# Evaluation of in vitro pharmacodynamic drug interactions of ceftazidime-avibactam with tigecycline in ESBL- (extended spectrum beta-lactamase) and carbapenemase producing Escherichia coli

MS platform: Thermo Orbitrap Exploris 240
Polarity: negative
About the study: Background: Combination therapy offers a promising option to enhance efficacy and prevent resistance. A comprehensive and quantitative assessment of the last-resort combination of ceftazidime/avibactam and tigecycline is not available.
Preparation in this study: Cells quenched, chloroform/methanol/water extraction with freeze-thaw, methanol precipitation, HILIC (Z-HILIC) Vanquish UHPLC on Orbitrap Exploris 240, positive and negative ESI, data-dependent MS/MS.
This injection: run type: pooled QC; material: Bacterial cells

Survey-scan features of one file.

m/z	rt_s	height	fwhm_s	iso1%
603.004	762	1.6e5	5	15
251.004	762	9.8e4	6	-
61.018	763	1.9e6	13	-
62.784	763	4.6e5	3	-
587.030	763	3.8e5	6	17
685.007	763	1.4e5	6	21
132.868	764	9.3e5	48	-
106.041	764	6.1e5	3	-
65.015	764	3.9e5	16	-
61.018	764	1.9e6	3	-
147.030	764	1.5e6	11	-
136.863	764	2.3e5	4	-
618.086	765	4.9e5	5	18
179.038	765	1.7e5	12	-
420.022	766	1.8e5	6	9
259.023	766	1.5e5	8	-
233.078	767	4.4e5	11	10
136.863	768	1.9e5	4	-
96.970	768	2.0e6	6	-
65.015	769	3.1e5	7	-
83.025	770	6.4e5	23	-
106.041	770	5.4e5	3	-
134.047	770	1.0e5	53	-
134.895	770	6.4e5	3	-
269.013	770	2.2e5	15	-
246.028	770	2.1e5	11	-
96.970	771	1.3e6	3	-
249.027	771	3.8e5	12	-
261.038	771	1.3e6	6	6
219.063	771	1.8e5	6	11
124.020	771	1.6e5	13	-
155.002	772	5.7e5	8	-
78.959	773	2.1e5	18	-
61.018	774	1.8e6	4	-
96.970	774	1.0e6	3	-
338.545	775	1.7e6	6	6
678.095	775	4.7e5	6	25
106.041	775	4.0e5	6	-
339.047	775	3.5e5	6	27
71.014	775	3.0e5	3	4
65.015	775	3.0e5	11	-
179.038	775	1.8e5	8	9
349.536	775	1.3e5	6	26
115.004	776	1.2e6	3	6
259.023	776	1.9e5	5	-
61.018	777	1.8e6	4	-
71.014	778	4.6e5	4	2
122.980	778	1.5e5	21	-
136.863	780	2.0e5	12	-
314.931	780	1.1e5	42	-
156.991	780	3.6e5	10	-
289.033	780	3.0e5	6	7
61.018	783	1.8e6	4	-
83.025	783	5.7e5	7	-
313.931	783	2.2e5	40	-
116.929	785	5.8e5	4	-
374.064	785	1.7e5	6	23
362.052	785	9.2e5	7	9
173.009	785	7.1e5	6	6
129.020	785	3.6e5	6	5
189.052	785	3.2e5	5	7
85.030	785	1.4e5	9	-
141.017	786	2.2e6	3	-
61.018	786	1.8e6	4	-
639.109	786	1.1e6	6	24
235.954	786	2.1e5	42	-
601.163	786	1.2e5	5	21
65.015	787	2.3e5	5	-
179.038	787	1.9e5	10	-
155.002	788	6.3e5	18	-
156.991	788	3.7e5	54	-
242.151	788	1.2e5	9	13
141.017	789	2.1e6	4	-
61.018	789	1.8e6	4	-
286.912	789	1.6e5	31	-
146.966	790	4.4e5	15	-
83.025	791	5.8e5	7	-
106.041	791	4.8e5	4	-
65.015	791	3.2e5	3	-
136.863	792	2.1e5	10	-
423.031	792	1.4e5	19	-
402.996	794	9.0e5	8	9
424.978	794	1.0e5	8	-
61.018	795	1.6e6	3	-
83.025	797	5.9e5	4	-
116.929	797	5.8e5	12	-
146.966	797	5.0e5	9	-
65.015	797	2.8e5	6	-
278.001	797	2.1e5	42	-
136.863	797	1.9e5	7	-
232.925	799	1.2e5	35	-
134.895	800	5.4e5	3	-
179.038	800	1.7e5	16	-
460.206	800	1.0e5	7	20
61.018	800	1.8e6	4	-
106.041	801	5.8e5	2	4
61.018	802	1.8e6	4	-
136.863	802	1.9e5	3	-
553.224	803	2.2e5	6	23
531.242	804	2.2e6	6	21
83.025	804	6.1e5	10	-
96.970	805	4.0e5	2	-
65.015	805	3.1e5	6	-
61.018	806	1.8e6	4	-
96.960	806	1.1e6	3	-
116.929	806	7.5e5	7	-
165.020	806	3.9e5	75	-
136.863	806	2.1e5	3	-
134.895	807	1.2e6	8	-
123.902	807	8.6e5	14	-
191.020	807	4.9e5	3	-
241.058	807	8.4e5	4	10
259.023	807	4.5e5	6	7
237.953	808	1.6e5	10	-
61.018	809	1.8e6	5	-
195.906	809	1.4e6	5	10
236.953	809	1.2e6	11	2
191.020	809	7.5e5	3	6
192.912	809	4.3e5	6	-
96.970	809	4.0e5	10	-
174.938	809	2.5e5	3	-
196.903	809	2.1e5	6	16
138.971	809	1.4e5	4	-
196.905	809	1.2e5	7	-
98.956	809	9.8e4	5	-
136.892	809	4.1e5	11	-
196.895	809	1.9e5	4	-
133.992	809	1.4e5	11	-
273.891	809	1.3e5	4	22
216.910	809	1.1e5	6	-
117.929	809	1.0e5	37	-
149.009	810	1.5e5	10	-
822.627	810	1.1e5	8	100
134.895	810	1.3e6	8	-
136.863	810	2.3e5	6	-
168.837	811	2.2e5	10	-
172.830	811	1.7e5	10	12
170.834	812	3.2e5	11	-
386.017	814	1.4e5	8	12
61.018	815	1.8e6	3	-
106.041	815	4.6e5	8	-
61.018	816	1.7e6	3	-
134.895	817	7.3e5	7	-
96.970	817	3.4e5	76	-
61.018	818	1.8e6	4	-
184.986	818	2.4e5	3	-
258.039	819	2.0e5	9	10
313.931	820	2.5e5	20	-
314.931	820	1.0e5	14	-
61.018	821	1.8e6	5	-
184.986	822	5.7e5	6	4
65.015	822	4.0e5	20	-
91.030	822	1.7e5	69	-
232.925	822	1.4e5	21	-
235.954	823	2.3e5	24	-
61.018	824	1.8e6	7	-
123.902	824	8.2e5	4	-
278.001	824	2.0e5	24	-
60.017	825	2.2e6	3	-
61.018	825	1.7e6	3	-
146.966	825	3.2e5	12	-
250.982	826	2.6e5	25	-
136.863	826	2.1e5	4	-
179.038	826	1.7e5	11	-
106.041	827	5.6e5	3	-
65.015	827	3.4e5	6	5
286.912	827	2.1e5	21	-
252.979	828	1.1e5	26	-
123.902	829	8.6e5	6	-
210.932	829	2.1e5	25	-
808.623	829	2.3e5	9	101
208.935	831	5.2e5	25	-
155.002	832	6.9e5	28	-
106.041	832	3.5e5	3	-
429.088	832	3.4e5	23	12
340.113	832	2.3e5	6	11
179.038	832	1.8e5	10	-
73.030	832	4.3e5	13	-
133.014	833	5.5e5	29	-
274.141	834	3.4e5	4	11
134.895	835	7.8e5	7	-
121.030	835	1.6e5	85	-
123.902	836	9.0e5	6	-
449.106	836	1.3e5	11	-
132.868	836	1.0e6	9	-
134.866	837	4.9e5	6	-
136.863	837	2.8e5	11	-
61.018	837	2.1e6	3	-
106.041	837	1.4e6	3	-
83.025	837	1.1e6	26	-
411.151	837	1.0e6	8	15
133.014	837	7.8e5	3	-
65.015	837	6.0e5	7	-
801.325	837	2.0e5	5	45
149.009	837	1.9e5	7	-
91.030	837	1.8e5	15	-
92.026	837	1.4e5	3	-
145.052	837	1.2e5	3	-
487.136	837	1.2e5	6	-
124.052	837	1.1e5	3	-
65.999	837	9.8e4	3	-
191.020	838	7.0e5	13	9
73.030	838	4.4e5	12	-
779.343	838	3.3e5	5	38
489.094	838	2.5e5	6	22
132.868	839	1.1e6	4	-
445.088	839	7.1e5	6	15
61.018	839	2.0e6	6	-
123.902	839	9.6e5	6	-
427.124	839	4.0e5	8	23
89.025	840	5.5e5	45	-
341.147	840	1.5e5	6	-
433.132	841	1.6e5	10	17
106.041	842	3.3e5	3	-
505.989	843	1.4e6	8	11
426.023	843	2.3e5	9	12
527.971	844	1.7e5	8	11
155.002	844	7.4e5	11	-
116.929	844	7.3e5	15	-
337.078	844	5.9e5	6	13
195.906	845	6.0e5	10	-
133.014	846	1.1e6	14	-
402.012	846	8.4e5	8	9
192.912	846	2.1e5	10	-
156.991	847	3.4e5	158	-
235.954	847	2.6e5	11	-
210.932	847	2.5e5	9	-
134.895	848	6.0e5	2	-
272.883	848	5.8e5	10	-
275.089	848	2.7e5	6	13
273.883	848	1.2e5	9	14
208.935	848	6.4e5	10	-
134.895	849	6.2e5	3	-
106.041	849	5.1e5	3	-
65.015	849	3.2e5	13	-
61.018	849	1.8e6	3	-
313.931	849	2.4e5	9	-
146.966	849	2.2e5	5	-
286.912	849	2.1e5	8	-
136.863	849	1.5e5	29	-
288.909	849	1.0e5	9	-
134.895	851	5.5e5	4	-
604.070	851	2.0e5	5	19
620.054	853	2.6e5	6	20
146.966	853	3.9e5	9	-
123.902	855	8.1e5	11	-
178.121	855	5.5e5	4	-
162.098	855	2.1e5	9	-
539.389	855	1.7e5	8	-
375.219	855	1.4e5	9	-
255.108	855	1.0e5	16	-
136.100	856	6.5e5	10	-
131.083	856	2.0e5	9	-
180.122	856	1.5e5	10	-
533.369	856	1.2e5	6	-
277.102	856	1.2e5	13	-
160.083	856	1.1e5	13	-
395.234	856	1.0e5	9	-
575.365	856	1.2e5	8	-
178.121	857	5.6e5	6	-
381.239	857	2.2e5	10	-
359.257	857	1.8e5	8	-
742.068	858	4.5e5	7	24
61.018	859	1.9e6	4	-
261.128	859	3.4e5	16	-
179.038	859	1.9e5	38	-
155.002	860	7.1e5	22	-
237.083	860	1.0e5	19	-
83.025	862	6.2e5	21	-
106.041	862	4.8e5	2	-
65.015	862	3.7e5	12	4
123.902	864	8.0e5	26	-
146.966	864	5.2e5	9	-
133.014	867	1.2e6	14	-
83.025	870	5.8e5	11	-
106.041	870	4.6e5	3	-
134.895	870	4.2e5	4	-
61.018	870	1.7e6	3	-
173.105	870	4.3e5	8	-
61.018	871	1.8e6	11	-
133.014	872	1.6e6	5	-
78.959	872	3.1e5	5	-
611.145	873	1.9e5	7	24
134.895	874	5.1e5	9	-
195.906	874	4.4e5	10	11
125.900	874	3.1e5	77	-
305.069	874	2.3e5	7	21
192.912	874	1.6e5	11	-
133.014	875	2.0e6	4	-
244.953	875	1.2e5	4	-
61.018	875	1.8e6	3	-
166.975	875	7.8e5	5	3
78.959	875	5.3e5	5	-
191.020	875	3.8e5	7	7
783.219	875	1.3e5	6	51
442.018	876	5.1e5	9	13
136.863	878	1.2e5	5	-
246.062	878	5.5e5	8	-
228.052	878	2.3e5	8	-
227.102	880	1.4e5	13	-
172.958	880	7.5e5	7	-
146.966	881	5.9e5	6	-
233.122	881	2.9e5	12	-
150.115	881	2.1e5	9	-
325.084	881	2.1e5	9	12
319.064	881	1.2e5	9	-
314.931	881	1.1e5	46	-
249.096	881	9.8e4	11	-
482.962	881	2.6e5	9	-
131.035	881	1.2e5	11	-
160.083	881	1.0e5	11	-
106.041	883	3.8e5	4	7
146.966	885	5.9e5	8	-
61.018	885	1.7e6	5	-
61.018	886	1.8e6	4	-
61.018	887	1.8e6	3	-
136.863	887	1.1e5	14	-
402.996	889	2.4e5	10	10
579.027	890	7.7e5	6	19
289.010	890	1.6e5	6	20
601.009	890	1.4e5	6	-
83.025	890	6.7e5	16	-
106.041	890	4.6e5	7	-
194.906	891	1.8e6	8	-
89.025	891	5.1e5	33	-
61.018	892	1.8e6	6	-
60.017	894	2.2e6	3	-
146.966	894	4.6e5	9	-
61.018	896	1.8e6	2	-
73.030	896	4.2e5	4	-
134.895	896	3.2e5	5	-
106.041	896	5.3e5	2	-
65.015	896	4.3e5	27	-
60.017	897	2.2e6	3	2
136.863	898	1.4e5	6	-
60.017	899	2.2e6	3	-
89.025	900	4.9e5	7	-
106.041	900	5.3e5	6	-
65.015	900	4.3e5	9	-
313.931	900	2.9e5	23	-
132.868	901	5.6e5	54	-
61.018	902	1.8e6	9	-
763.697	903	1.7e5	7	50
141.017	904	1.7e6	60	-
123.902	904	7.9e5	21	-
132.868	904	7.0e5	89	-
136.863	904	1.8e5	23	-
123.902	907	7.5e5	6	-
170.834	907	2.5e5	12	-
180.924	907	2.4e5	227	-
179.038	907	1.9e5	30	-
172.830	907	1.2e5	12	12
61.018	908	1.9e6	9	-
73.030	908	4.6e5	12	-
133.992	908	1.4e5	16	-
191.020	908	6.9e5	6	-
66.186	908	3.6e5	5	-
306.077	908	2.1e5	7	14
205.036	908	1.1e5	7	-
173.004	908	1.0e5	185	-
633.619	908	9.8e4	7	44
606.655	909	1.0e6	7	50
614.641	909	4.8e5	9	53
617.645	909	3.6e5	9	53
184.986	909	3.6e5	53	-
625.633	909	3.1e5	9	48
136.892	909	2.0e5	21	-
636.623	909	1.8e5	9	-
66.241	909	1.5e5	4	-
628.636	909	1.4e5	7	51
644.610	909	1.2e5	7	43
134.895	910	6.4e5	8	-
116.929	910	6.8e5	21	-
65.015	910	3.1e5	8	-
115.004	910	1.1e5	23	-
155.002	911	8.1e5	50	-
61.018	912	1.9e6	3	-
168.837	912	1.4e5	13	-
844.723	912	4.8e5	7	66
61.018	913	1.8e6	2	-
119.017	913	2.7e5	226	-
179.038	913	1.8e5	19	-
763.697	913	1.2e5	6	59
73.030	917	4.0e5	7	-
146.966	917	2.9e5	14	-
172.958	917	5.8e5	17	-
355.979	918	1.0e5	34	-
194.906	919	2.1e6	4	-
61.018	919	1.7e6	4	-
89.025	919	4.9e5	3	-
83.025	920	7.7e5	10	-
106.041	920	4.7e5	6	7
65.015	920	3.9e5	10	5
61.018	920	1.8e6	2	-
116.929	921	6.3e5	3	-
61.018	922	1.8e6	2	-
61.018	923	1.8e6	3	-
61.018	925	1.7e6	3	-
860.220	925	1.7e5	8	70
61.018	927	1.8e6	3	-
